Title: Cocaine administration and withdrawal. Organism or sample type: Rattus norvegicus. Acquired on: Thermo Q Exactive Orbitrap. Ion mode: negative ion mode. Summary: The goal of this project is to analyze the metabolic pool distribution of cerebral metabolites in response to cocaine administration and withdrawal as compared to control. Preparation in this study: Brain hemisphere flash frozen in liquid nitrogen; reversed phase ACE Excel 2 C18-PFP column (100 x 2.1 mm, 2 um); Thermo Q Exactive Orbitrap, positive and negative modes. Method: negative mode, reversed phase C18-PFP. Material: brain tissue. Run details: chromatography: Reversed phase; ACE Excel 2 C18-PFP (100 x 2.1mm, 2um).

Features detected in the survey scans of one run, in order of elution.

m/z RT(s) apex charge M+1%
884.5 316 1.0e4 - -
341.4 316 9.6e3 - -
993.6 316 8.3e3 - -
719.6 316 7.9e3 - -
428.6 316 7.7e3 - -
845.0 316 7.3e3 - -
359.2 316 3.2e4 1 27
383.1 316 2.7e4 - -
373.2 316 1.9e4 - -
384.3 316 1.5e4 - -
887.8 316 1.5e4 1 66
915.8 316 1.0e4 - -
671.3 316 8.6e3 - -
611.0 316 7.1e3 - -
459.3 316 6.7e3 - -
263.3 316 3.6e4 1 28
309.2 316 2.0e4 - -
904.2 316 1.9e4 - -
642.9 316 1.3e4 - -
895.6 316 1.2e4 - -
831.2 316 1.2e4 - -
730.5 316 1.1e4 - -
669.0 316 8.4e3 - -
583.4 316 8.1e3 - -
631.4 316 7.7e3 - -
969.4 316 7.5e3 - -
914.5 316 6.8e3 - -
644.4 316 6.5e3 - -
487.4 316 6.1e3 - -
972.1 316 5.7e3 - -
627.2 316 5.2e3 - -
269.3 317 3.4e4 - -
847.8 317 2.8e4 1 71
817.6 317 2.6e4 - -
287.3 317 2.2e4 - -
801.1 317 2.1e4 - -
274.1 317 1.5e4 - -
832.3 317 1.1e4 - -
334.4 317 1.1e4 - -
868.9 317 9.9e3 - -
645.2 317 9.8e3 - -
111.2 317 7.0e3 - -
876.7 317 6.6e3 - -
933.3 317 6.3e3 - -
937.9 317 5.5e3 - -
542.2 317 2.8e4 - -
682.4 317 1.9e4 - -
828.3 317 1.7e4 - -
850.3 317 1.4e4 - -
842.0 317 1.4e4 - -
723.0 317 1.4e4 - -
863.5 317 1.3e4 - -
906.3 317 1.1e4 - -
955.5 317 9.8e3 - -
672.5 317 9.6e3 - -
931.9 317 8.6e3 - -
766.5 317 8.3e3 - -
489.5 317 7.6e3 - -
508.3 317 6.2e3 - -
421.3 318 3.3e4 1 30
819.1 318 3.2e4 - -
639.2 318 2.6e4 1 45
928.6 318 2.1e4 1 74
450.4 318 1.6e4 - -
393.3 318 1.2e4 - -
952.2 318 1.1e4 - -
862.6 318 1.1e4 - -
686.5 318 9.4e3 - -
713.7 318 9.2e3 - -
677.2 318 8.8e3 - -
540.4 318 8.1e3 - -
798.2 318 6.3e3 - -
654.3 318 6.2e3 - -
353.3 318 2.9e4 - -
470.2 318 2.6e4 1 47
659.0 318 2.6e4 - -
615.1 318 2.5e4 - -
821.3 318 2.4e4 - -
634.5 318 1.7e4 - -
883.2 318 1.7e4 - -
512.2 318 1.5e4 - -
842.4 318 1.2e4 - -
890.3 318 1.2e4 - -
628.3 318 9.5e3 - -
411.3 318 7.8e3 - -
544.0 318 7.6e3 - -
678.3 318 7.6e3 - -
812.6 318 5.9e3 - -
456.2 318 2.9e4 - -
778.3 318 2.4e4 - -
698.5 318 2.2e4 - -
903.6 318 2.0e4 - -
478.5 318 1.7e4 - -
802.1 318 1.7e4 - -
824.3 318 1.6e4 - -
809.3 318 1.6e4 - -
794.4 318 1.6e4 1 42
888.2 318 1.4e4 - -
337.3 318 1.4e4 - -
498.3 318 1.2e4 - -
907.0 318 1.1e4 - -
920.6 318 1.0e4 - -
584.2 318 8.9e3 - -
821.8 319 3.3e4 - -
635.0 319 3.2e4 - -
455.3 319 2.9e4 - -
516.4 319 2.8e4 - -
646.7 319 2.3e4 - -
634.0 319 2.1e4 - -
257.3 319 2.1e4 - -
879.2 319 2.0e4 - -
427.2 319 2.0e4 - -
637.2 319 1.8e4 - -
533.3 319 1.5e4 - -
319.3 319 1.2e4 - -
629.3 319 1.2e4 - -
566.6 319 1.1e4 - -
370.7 319 1.0e4 - -
841.4 319 1.0e4 - -
381.3 319 9.2e3 - -
668.3 319 8.5e3 - -
762.7 319 8.5e3 - -
189.2 319 7.4e3 - -
385.0 319 3.2e4 - -
199.1 319 2.9e4 - -
674.6 319 2.5e4 - -
503.7 319 2.4e4 - -
605.8 319 2.4e4 - -
651.2 319 2.1e4 - -
649.0 319 2.1e4 - -
860.7 319 2.0e4 - -
607.3 319 2.0e4 - -
838.5 319 1.9e4 - -
714.4 319 1.7e4 - -
738.4 319 1.4e4 - -
292.3 319 1.4e4 - -
390.3 319 1.2e4 - -
405.6 319 1.1e4 - -
573.4 319 8.7e3 - -
702.4 319 8.5e3 - -
895.4 319 3.5e4 - -
361.1 319 3.2e4 - -
608.9 319 3.2e4 - -
917.3 319 2.7e4 - -
377.1 319 2.5e4 - -
858.6 319 2.3e4 - -
497.5 319 2.3e4 - -
355.0 319 2.2e4 - -
647.8 319 1.6e4 - -
528.3 319 1.6e4 - -
369.2 319 1.3e4 - -
387.2 319 1.3e4 - -
623.7 319 5.4e3 - -
718.6 320 3.0e4 - -
656.5 320 2.9e4 - -
680.7 320 2.4e4 - -
598.5 320 2.4e4 - -
221.2 320 2.2e4 - -
902.4 320 2.1e4 - -
807.4 320 2.0e4 - -
552.4 320 1.8e4 - -
679.6 320 1.4e4 - -
626.2 320 1.3e4 - -
379.6 320 1.2e4 - -
546.2 320 1.1e4 - -
667.4 320 9.7e3 - -
336.7 320 3.5e4 - -
996.7 320 3.4e4 - -
844.7 320 3.4e4 - -
312.6 320 2.7e4 - -
409.0 320 2.6e4 - -
891.3 320 2.3e4 - -
945.7 320 2.2e4 - -
655.6 320 2.0e4 - -
307.3 320 1.6e4 - -
863.7 320 1.4e4 - -
902.8 320 1.4e4 - -
145.1 320 1.1e4 - -
710.5 320 1.0e4 - -
457.2 321 3.2e4 - -
519.3 321 3.2e4 - -
846.4 321 2.6e4 - -
724.5 321 2.5e4 - -
286.3 321 2.3e4 - -
565.5 321 2.1e4 - -
600.3 321 2.0e4 - -
837.6 321 1.8e4 - -
866.4 321 1.8e4 - -
94.9 321 1.7e4 - -
179.1 321 1.2e4 - -
700.7 321 3.0e4 - -
641.2 321 2.6e4 - -
129.0 321 2.3e4 - -
513.4 321 2.0e4 - -
810.5 321 1.2e4 - -
231.2 321 7.9e3 - -
842.1 321 3.6e4 - -
861.9 321 2.8e4 - -
247.3 321 1.3e4 - -
434.3 321 1.0e4 - -
469.2 321 6.3e3 - -
661.6 322 2.8e4 - -
271.3 322 2.5e4 1 27
653.3 322 2.0e4 - -
779.3 322 1.0e4 - -
872.4 322 2.9e4 - -
835.6 322 2.0e4 - -
859.7 322 1.9e4 - -
992.9 322 1.5e4 - -
966.8 322 1.2e4 - -
456.4 322 1.0e4 - -
502.2 322 7.4e3 - -
645.4 323 3.5e4 - -
916.6 323 3.3e4 - -
403.4 323 3.1e4 - -
921.4 323 3.0e4 - -
789.6 323 2.9e4 - -
417.2 323 2.9e4 - -
801.7 323 2.5e4 - -
740.0 323 2.2e4 - -
829.1 323 2.0e4 - -
845.2 323 2.0e4 - -
578.7 323 2.0e4 - -
812.8 323 2.0e4 - -
930.1 323 1.9e4 - -
780.2 323 1.9e4 - -
184.1 323 1.8e4 - -
492.4 323 1.7e4 - -
365.3 323 1.6e4 - -
758.2 323 1.3e4 - -
745.5 323 1.3e4 - -
207.0 323 1.2e4 - -
143.1 323 1.2e4 - -
375.5 323 1.1e4 - -
356.4 323 1.1e4 - -
943.5 323 7.0e3 - -
348.5 323 3.4e4 - -
533.1 323 3.3e4 - -
393.0 323 3.2e4 - -
774.5 323 3.2e4 - -
357.2 323 3.1e4 - -
285.3 323 3.1e4 - -
441.2 323 2.9e4 - -
580.4 323 2.8e4 - -
954.9 323 2.4e4 - -
410.5 323 2.4e4 1 42
683.4 323 2.1e4 - -
749.7 323 2.0e4 - -
383.4 323 1.9e4 - -
463.3 323 1.8e4 - -
881.9 323 1.8e4 - -
906.0 323 1.6e4 - -
687.7 323 1.5e4 - -
602.3 323 1.3e4 - -
729.7 323 1.2e4 - -
415.2 323 3.5e4 - -
876.6 323 3.3e4 - -
626.8 323 3.1e4 - -
670.4 323 2.3e4 - -
663.6 323 2.2e4 - -
934.5 323 2.1e4 - -
807.1 323 2.0e4 - -
639.4 323 1.8e4 - -
323.2 323 1.7e4 - -
979.8 323 1.7e4 - -
220.5 323 1.1e4 - -
201.2 323 8.9e3 - -
514.4 323 8.8e3 - -
978.9 323 7.5e3 - -
169.1 323 7.2e3 - -
573.6 323 6.8e3 - -
836.2 324 3.1e4 - -
593.2 324 3.0e4 - -
435.5 324 2.4e4 - -
890.8 324 1.9e4 - -
501.3 324 1.4e4 - -
972.2 324 1.4e4 - -
225.2 324 1.4e4 - -
223.2 324 1.0e4 - -
448.4 324 9.6e3 - -
599.3 324 2.7e4 - -
662.7 324 2.6e4 - -
903.7 324 2.5e4 - -
342.4 324 2.3e4 - -
871.4 324 1.9e4 - -
676.4 324 1.8e4 - -
668.8 324 1.5e4 - -
675.5 324 9.0e3 - -
173.1 324 7.8e3 - -
399.4 324 6.1e3 - -
374.7 325 2.5e4 - -
91.0 325 1.5e4 - -
440.3 325 1.0e4 - -
796.2 325 6.7e3 - -
483.4 325 2.9e4 - -
818.9 325 2.4e4 - -
815.6 325 2.4e4 - -
157.1 325 1.5e4 - -
419.3 325 1.4e4 - -
897.8 325 1.2e4 - -
884.1 325 3.2e4 - -
894.4 325 2.1e4 - -
879.1 325 1.7e4 - -
652.2 325 1.7e4 - -
801.3 326 3.5e4 - -
295.4 326 3.0e4 - -
763.8 326 3.0e4 - -
998.7 326 2.6e4 - -
744.6 326 2.1e4 - -
929.4 326 2.0e4 - -
334.4 326 1.7e4 - -
773.6 326 1.3e4 - -
736.4 326 1.0e4 - -
239.2 326 8.5e3 - -
167.0 326 7.9e3 - -
115.0 326 3.0e4 - -
366.4 326 3.0e4 - -
832.6 326 2.9e4 - -
121.0 326 2.8e4 - -
241.3 326 2.6e4 - -
600.6 326 1.9e4 - -
888.8 326 1.9e4 - -
672.6 326 1.6e4 - -
298.5 326 1.2e4 - -
701.5 326 3.3e4 - -
740.5 326 1.9e4 - -
601.3 326 1.8e4 - -
129.0 326 1.5e4 - -
651.2 327 3.5e4 - -
789.8 327 2.5e4 - -
905.4 327 2.5e4 - -
761.6 327 2.3e4 - -
999.6 327 2.3e4 - -
739.0 327 1.6e4 - -
774.7 327 3.3e4 - -
448.0 327 3.1e4 - -
858.6 327 3.0e4 - -
409.4 327 2.5e4 - -
243.2 327 2.2e4 - -
731.6 327 2.1e4 - -
699.5 327 2.0e4 - -
321.2 327 1.8e4 - -
213.1 328 2.7e4 - -
95.1 328 1.2e4 - -
316.3 328 1.1e4 - -
315.0 328 3.5e4 - -
654.6 328 3.4e4 - -
927.4 328 3.4e4 - -
157.2 328 3.2e4 - -
376.4 328 3.0e4 - -
634.0 328 2.6e4 - -
355.9 328 2.0e4 - -
373.4 328 1.9e4 - -
653.3 328 1.9e4 - -
636.2 328 1.7e4 - -
901.7 328 1.4e4 - -
194.1 328 1.1e4 - -
647.6 328 3.3e4 - -
669.9 328 3.2e4 - -
841.6 328 3.1e4 - -
889.2 328 2.6e4 - -
864.4 328 2.5e4 - -
479.5 328 2.2e4 - -
89.0 328 2.2e4 - -
246.3 328 2.2e4 - -
185.1 328 2.1e4 - -
375.4 328 1.5e4 - -
406.7 328 1.3e4 - -
433.5 328 1.2e4 - -
898.6 328 1.1e4 - -
920.3 329 3.3e4 1 39
742.7 329 2.6e4 - -
604.7 329 2.0e4 - -
825.5 329 1.6e4 1 34
429.1 329 1.3e4 - -
169.2 329 1.1e4 - -
335.3 329 3.2e4 - -
415.2 329 3.1e4 - -
842.5 329 3.0e4 - -
840.3 329 2.6e4 - -
685.7 329 2.4e4 - -
719.7 329 2.2e4 - -
398.7 329 2.1e4 - -
720.9 329 1.9e4 - -
700.4 329 1.9e4 - -
394.8 329 9.3e3 - -
396.4 329 8.4e3 - -
937.1 330 2.1e4 - -
712.4 330 1.8e4 - -
900.6 330 1.8e4 - -
886.4 330 1.5e4 - -
405.4 330 1.4e4 - -
229.2 330 1.4e4 - -
427.2 330 1.4e4 - -
395.3 330 1.2e4 - -
553.1 330 1.1e4 - -
503.5 330 6.9e3 - -
607.5 330 6.5e3 - -
888.0 330 3.6e4 - -
301.3 330 3.1e4 - -
